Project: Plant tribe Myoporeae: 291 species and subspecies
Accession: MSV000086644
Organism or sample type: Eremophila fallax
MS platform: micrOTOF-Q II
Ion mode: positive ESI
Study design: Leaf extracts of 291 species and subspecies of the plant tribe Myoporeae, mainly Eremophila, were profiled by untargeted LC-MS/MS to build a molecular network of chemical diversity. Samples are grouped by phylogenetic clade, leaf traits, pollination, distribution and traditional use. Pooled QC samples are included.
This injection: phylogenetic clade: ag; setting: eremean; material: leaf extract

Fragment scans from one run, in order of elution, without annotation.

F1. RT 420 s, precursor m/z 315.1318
TOP (50-100%):
83.049
HIGH (20-50%):
97.028 155.072
MID (5-20%):
217.070 153.057 137.058 95.049 125.059 84.053 181.051

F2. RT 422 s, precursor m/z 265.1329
TOP (50-100%):
83.049
HIGH (20-50%):
95.012
MID (5-20%):
173.058 82.037 51.941 165.086 59.051

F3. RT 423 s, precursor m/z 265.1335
TOP (50-100%):
83.049
HIGH (20-50%):
95.013
MID (5-20%):
173.059 145.066 84.051 163.078 59.054
LOW (0-5%):
135.075 165.122 119.085

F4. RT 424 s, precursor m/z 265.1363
TOP (50-100%):
83.049 95.015
MID (5-20%):
145.064 173.062 174.067 165.090 93.067 84.053 117.071

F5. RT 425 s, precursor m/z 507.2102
TOP (50-100%):
331.082
HIGH (20-50%):
332.087
MID (5-20%):
149.094 121.100 179.070 201.097 333.129 197.084 93.070 311.149

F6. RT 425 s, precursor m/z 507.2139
TOP (50-100%):
331.080
HIGH (20-50%):
332.089
MID (5-20%):
121.104 197.079 311.155 293.143 122.109 119.086 163.034 179.074

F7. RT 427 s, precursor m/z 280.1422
TOP (50-100%):
83.050
MID (5-20%):
182.084 122.060 140.069 93.068 84.051 79.055 133.122 164.070 143.081

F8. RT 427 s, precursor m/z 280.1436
TOP (50-100%):
83.049
HIGH (20-50%):
182.079
MID (5-20%):
122.059 112.075 110.023 123.039 188.061 164.084
LOW (0-5%):
183.080 140.070

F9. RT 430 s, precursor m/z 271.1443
TOP (50-100%):
83.049
MID (5-20%):
155.068 84.050 97.026 95.049 99.010 97.064 173.082 137.063
LOW (0-5%):
71.047

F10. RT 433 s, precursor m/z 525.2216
TOP (50-100%):
121.100 149.097
HIGH (20-50%):
93.071 197.082 167.107 179.069 311.148 107.086
MID (5-20%):
293.128 312.155

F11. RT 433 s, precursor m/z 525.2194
TOP (50-100%):
121.102 149.094
HIGH (20-50%):
311.150 179.071 93.069 167.106 107.085 293.136
MID (5-20%):
197.080 312.150

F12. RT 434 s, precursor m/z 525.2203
TOP (50-100%):
121.100 149.097
HIGH (20-50%):
311.149 179.067 93.069 167.105
MID (5-20%):
293.137 107.085 150.100 127.039

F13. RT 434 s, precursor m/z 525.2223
TOP (50-100%):
121.101 149.097
HIGH (20-50%):
311.149 179.071 93.071 107.084 197.079 293.139
MID (5-20%):
167.106 177.053

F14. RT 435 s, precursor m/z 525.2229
TOP (50-100%):
121.102 149.097
HIGH (20-50%):
311.152 179.072 93.070
MID (5-20%):
167.106 293.135 177.054 197.081 122.106

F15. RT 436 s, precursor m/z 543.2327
TOP (50-100%):
121.102 167.107
HIGH (20-50%):
149.097 179.073 311.151 197.082 177.055 93.070 107.084 169.121

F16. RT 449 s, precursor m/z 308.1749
TOP (50-100%):
83.049
MID (5-20%):
192.105 208.130 210.111 105.071 152.067
LOW (0-5%):
121.100 164.108 84.054 93.075

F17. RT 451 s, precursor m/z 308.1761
TOP (50-100%):
83.049
HIGH (20-50%):
210.113
MID (5-20%):
192.099 208.130 126.055 190.122 152.070
LOW (0-5%):
168.103 84.054 81.068

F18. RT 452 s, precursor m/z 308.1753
TOP (50-100%):
83.050
HIGH (20-50%):
210.114
MID (5-20%):
208.136 192.099 206.114 152.073 81.068 126.059 216.098 211.118

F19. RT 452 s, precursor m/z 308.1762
TOP (50-100%):
83.049
HIGH (20-50%):
210.117
MID (5-20%):
192.105 208.130 190.122 152.075 126.054 211.116 206.117 168.099

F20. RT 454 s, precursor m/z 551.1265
TOP (50-100%):
303.087
HIGH (20-50%):
153.020
MID (5-20%):
287.226 304.086 127.037 177.050 207.063 109.037 209.193 269.213

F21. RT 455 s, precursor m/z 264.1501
TOP (50-100%):
83.049
MID (5-20%):
148.077 120.082 84.053 228.143
LOW (0-5%):
105.073 93.069 166.085 164.106 81.081

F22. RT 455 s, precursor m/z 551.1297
TOP (50-100%):
303.089
HIGH (20-50%):
153.018
MID (5-20%):
304.089 287.215 269.214 301.072 305.113 171.030 207.065 151.079

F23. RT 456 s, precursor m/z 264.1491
TOP (50-100%):
83.049
MID (5-20%):
148.078 120.083 84.049
LOW (0-5%):
91.051 81.076 105.066 122.061 147.083 69.067

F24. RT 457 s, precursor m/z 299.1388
TOP (50-100%):
83.049
HIGH (20-50%):
165.053
MID (5-20%):
121.064 84.054 137.060 141.055
LOW (0-5%):
122.067 111.043 123.049 125.101

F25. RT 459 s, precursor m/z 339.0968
TOP (50-100%):
177.055
HIGH (20-50%):
145.030
MID (5-20%):
178.057 83.048 97.029 117.032 146.031
LOW (0-5%):
109.029 259.073 125.092

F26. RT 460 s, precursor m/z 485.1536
TOP (50-100%):
177.056 85.029
HIGH (20-50%):
71.048 129.055
MID (5-20%):
178.058 339.101 147.072 145.026 127.036 179.062

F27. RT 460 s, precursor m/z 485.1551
TOP (50-100%):
177.055
HIGH (20-50%):
85.028 71.050 129.054
MID (5-20%):
178.056 339.105 137.058
LOW (0-5%):
179.067 147.064 287.104

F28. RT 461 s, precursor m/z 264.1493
TOP (50-100%):
83.049
HIGH (20-50%):
166.086 148.075 124.077
MID (5-20%):
164.109 82.028 108.043 81.068 190.083
LOW (0-5%):
162.088

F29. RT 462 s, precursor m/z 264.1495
TOP (50-100%):
83.049
HIGH (20-50%):
166.088 148.077 124.077
MID (5-20%):
81.068 108.043 164.108 82.029 162.092 84.052

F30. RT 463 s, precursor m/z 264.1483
TOP (50-100%):
83.049
HIGH (20-50%):
166.087 148.075 124.075
MID (5-20%):
164.109 162.095 82.030 93.072 108.045
LOW (0-5%):
167.097
